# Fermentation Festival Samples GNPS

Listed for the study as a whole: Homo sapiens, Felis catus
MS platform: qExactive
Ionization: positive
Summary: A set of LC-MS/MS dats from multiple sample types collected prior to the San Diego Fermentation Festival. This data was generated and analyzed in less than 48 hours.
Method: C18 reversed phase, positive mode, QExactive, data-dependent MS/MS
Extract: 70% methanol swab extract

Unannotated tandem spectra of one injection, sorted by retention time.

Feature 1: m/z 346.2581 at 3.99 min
**big peaks [over 33%]** 293.2102, 211.1326, 193.1221, 157.1221
**mid-size peaks [8 to 33%]** 139.1116, 275.2006, 109.1015, 125.0960, 163.1116, 189.1121, 141.0905, 173.1170, 155.1065, 195.1386, 123.0806, 175.1114, 121.1012, 107.0858, 149.0958, 151.1116, 119.0856, 133.1010

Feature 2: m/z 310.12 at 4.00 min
**big peaks [over 33%]** 166.9561, 118.0322, 100.0219, 116.0166
**small peaks [up to 8%]** 184.9669, 197.9983

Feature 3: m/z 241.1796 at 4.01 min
**big peaks [over 33%]** 125.0961, 107.0858
**mid-size peaks [8 to 33%]** 143.1066, 194.9431
**small peaks [up to 8%]** 217.9597, 181.1584, 223.1692, 121.1012, 105.0701, 109.1014

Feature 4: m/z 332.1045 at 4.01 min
**big peaks [over 33%]** 177.0285, 140.0139
**mid-size peaks [8 to 33%]** 332.1049
**small peaks [up to 8%]** 314.2679, 149.0596, 296.2574, 278.2469, 201.9694

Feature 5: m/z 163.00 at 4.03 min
**big peaks [over 33%]** 139.9819
**mid-size peaks [8 to 33%]** 116.9663, 105.0337

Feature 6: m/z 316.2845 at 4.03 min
**big peaks [over 33%]** 298.2736, 280.2630, 268.2630
**mid-size peaks [8 to 33%]** 254.2476, 316.2836, 135.1169, 113.0964, 149.0591, 111.0804
**small peaks [up to 8%]** 245.2261, 107.0858, 189.1639, 119.0855, 133.1013, 150.0631, 161.1320, 269.2481, 109.1011, 271.8709, 137.1329

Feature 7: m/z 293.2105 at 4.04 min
**big peaks [over 33%]** 293.2102, 151.1115
**mid-size peaks [8 to 33%]** 275.1999, 163.1115, 223.1324, 149.0958, 145.1009, 165.1273, 107.0858, 177.1272, 187.1113, 109.1014, 119.0857
**small peaks [up to 8%]** 153.0908, 121.1013, 135.1167, 159.1163, 133.1011, 105.0702, 137.0959, 125.0962, 147.1165

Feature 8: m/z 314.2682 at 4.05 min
**big peaks [over 33%]** 278.2473
**mid-size peaks [8 to 33%]** 248.2368, 276.2318, 260.2368
**small peaks [up to 8%]** 258.2211, 121.1012, 163.0753, 109.1014, 135.1163, 296.2580, 107.0857, 195.1736, 177.1635, 112.0757

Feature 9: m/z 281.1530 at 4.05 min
**big peaks [over 33%]** 211.0750, 281.1513
**mid-size peaks [8 to 33%]** 225.0906, 133.0647, 107.0494, 197.0594, 199.0751, 239.1061, 213.0907, 117.0700, 147.0802
**small peaks [up to 8%]** 187.1115, 123.0441, 263.1419, 145.0647, 131.0855, 183.0805, 171.1164, 207.0804, 163.0751, 121.0648, 105.0714

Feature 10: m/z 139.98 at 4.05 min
**big peaks [over 33%]** 116.9662, 139.9819

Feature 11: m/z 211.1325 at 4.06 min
**big peaks [over 33%]** 193.1221, 157.1009, 175.1114, 147.1165, 211.1331, 133.1010, 131.0855, 119.0854
**mid-size peaks [8 to 33%]** 149.0595, 105.0699, 113.0600, 129.0700, 111.0806, 149.0959, 105.0338, 121.1013
**small peaks [up to 8%]** 133.0646, 107.0852, 147.0798, 109.0650, 107.0494, 165.1273

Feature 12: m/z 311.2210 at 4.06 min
**big peaks [over 33%]** 293.2104, 139.1116, 151.1115, 275.1998, 109.1014
**mid-size peaks [8 to 33%]** 177.1272, 155.1064, 163.1114, 311.2185, 137.0959, 125.0960, 133.1012, 119.0856, 107.0858, 121.1012, 161.0957, 149.0957, 257.1892, 159.1166, 179.1060, 247.2054, 135.1167

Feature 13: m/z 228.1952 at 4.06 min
**big peaks [over 33%]** 175.1479, 109.1014
**mid-size peaks [8 to 33%]** 133.1011, 193.1584, 119.0857, 147.1169, 151.1479, 111.0806, 123.1171, 137.0959, 149.1324, 211.1683, 107.0858, 105.0699, 123.0806
**small peaks [up to 8%]** 151.1116, 135.1166, 111.1171, 121.1012, 228.1967, 129.0905, 125.0959

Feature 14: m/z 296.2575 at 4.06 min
**big peaks [over 33%]** 278.2474
**mid-size peaks [8 to 33%]** 278.2184, 264.2055, 276.2312, 260.2369, 248.2369, 121.1014, 296.2581, 109.1014, 111.0809, 107.0858
**small peaks [up to 8%]** 105.0701, 133.1008, 147.1167, 119.0856, 138.0996, 110.1050, 152.1154, 258.2209, 122.1045, 148.1199, 151.1112

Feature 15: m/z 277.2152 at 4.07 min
**big peaks [over 33%]** 277.2156, 135.1167, 121.1012, 107.0857, 149.1323
**mid-size peaks [8 to 33%]** 133.1011, 109.1014, 259.2043, 119.0857, 147.1167, 259.1725, 105.0698, 161.1320, 151.1117, 171.1166, 145.1011, 149.0960, 163.1473, 111.0807, 159.1166, 207.1377, 123.1169

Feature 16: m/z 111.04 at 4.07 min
**big peaks [over 33%]** 111.0805, 111.0441
**mid-size peaks [8 to 33%]** 111.0919

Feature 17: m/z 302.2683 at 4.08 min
**big peaks [over 33%]** 266.2473
**mid-size peaks [8 to 33%]** 236.2367, 264.2316, 248.2367
**small peaks [up to 8%]** 246.2211, 109.1014, 266.2801, 200.2006, 284.2578, 112.0759, 249.2202

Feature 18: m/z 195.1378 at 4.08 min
**big peaks [over 33%]** 135.1167, 195.1375, 133.1010, 149.1322, 159.1166, 107.0857, 177.1271, 121.1012, 117.0700
**mid-size peaks [8 to 33%]** 131.0854, 105.0701, 151.1115, 135.0803, 121.0648, 111.0807, 109.1013, 123.1170, 119.0854
**small peaks [up to 8%]** 109.0648, 149.0959, 177.1632, 107.0494

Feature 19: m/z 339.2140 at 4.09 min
**big peaks [over 33%]** 339.2131
**mid-size peaks [8 to 33%]** 163.0746, 121.1011, 107.0859, 125.0961, 321.2038, 149.0962, 125.0598
**small peaks [up to 8%]** 193.1225, 109.0648, 109.1011, 119.0855, 321.1691, 303.1937, 123.0808, 133.1010, 151.1123, 173.1317, 111.0442, 136.9994, 167.1062, 135.1165

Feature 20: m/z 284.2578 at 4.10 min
**big peaks [over 33%]** 266.2473
**mid-size peaks [8 to 33%]** 264.2317, 236.2369, 248.2369, 284.2584
**small peaks [up to 8%]** 246.2210, 109.1014, 254.2480, 249.2209, 200.2007

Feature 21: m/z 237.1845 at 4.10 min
**big peaks [over 33%]** 151.1115, 127.1117, 133.1011
**mid-size peaks [8 to 33%]** 145.1010, 109.0650, 155.1064, 107.0857, 123.1170, 109.1014, 143.1064, 105.0700, 125.0960, 159.1165, 237.1844, 201.1633
**small peaks [up to 8%]** 147.1169, 121.1013, 139.1116, 119.0855, 123.0805, 219.1738, 177.1272

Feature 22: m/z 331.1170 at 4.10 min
**big peaks [over 33%]** 165.0544, 149.0595, 121.0284
**mid-size peaks [8 to 33%]** 105.0337

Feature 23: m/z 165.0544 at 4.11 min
**big peaks [over 33%]** 165.0544, 121.0284
**mid-size peaks [8 to 33%]** 141.9781
**small peaks [up to 8%]** 139.9820, 118.9631, 119.0856, 147.1166, 121.1011

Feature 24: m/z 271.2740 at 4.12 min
**big peaks [over 33%]** 240.2317
**mid-size peaks [8 to 33%]** 254.2472, 271.2737

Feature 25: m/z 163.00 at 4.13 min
**big peaks [over 33%]** 139.9820
**mid-size peaks [8 to 33%]** 116.9663, 105.0338
**small peaks [up to 8%]** 131.0491

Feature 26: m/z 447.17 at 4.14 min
**big peaks [over 33%]** 149.0596, 149.0232
**mid-size peaks [8 to 33%]** 105.0338
**small peaks [up to 8%]** 193.0859

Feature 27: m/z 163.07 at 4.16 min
**big peaks [over 33%]** 139.9820
**mid-size peaks [8 to 33%]** 116.9663, 105.0338
**small peaks [up to 8%]** 131.0490

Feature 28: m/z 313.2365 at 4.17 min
**big peaks [over 33%]** 277.2156, 141.1272, 295.2264, 169.1221, 109.1014, 125.0961, 135.1169, 121.1011
**mid-size peaks [8 to 33%]** 107.0858, 133.1012, 151.1114, 163.1116, 161.1326, 147.1165, 149.1322, 179.1428, 119.0855, 259.2050, 155.1066, 145.1013, 123.0803, 139.1121

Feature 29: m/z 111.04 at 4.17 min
**big peaks [over 33%]** 102.9562

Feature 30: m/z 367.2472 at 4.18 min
**big peaks [over 33%]** 275.2000, 149.0959
**mid-size peaks [8 to 33%]** 107.0858, 119.0856, 133.1010, 147.1167, 107.0494, 163.1116, 125.0961, 109.1015, 137.0961, 105.0701, 173.1321, 191.1426, 121.1012, 175.1116, 257.1894, 159.1164, 145.1010, 177.1273, 131.0856, 229.1944
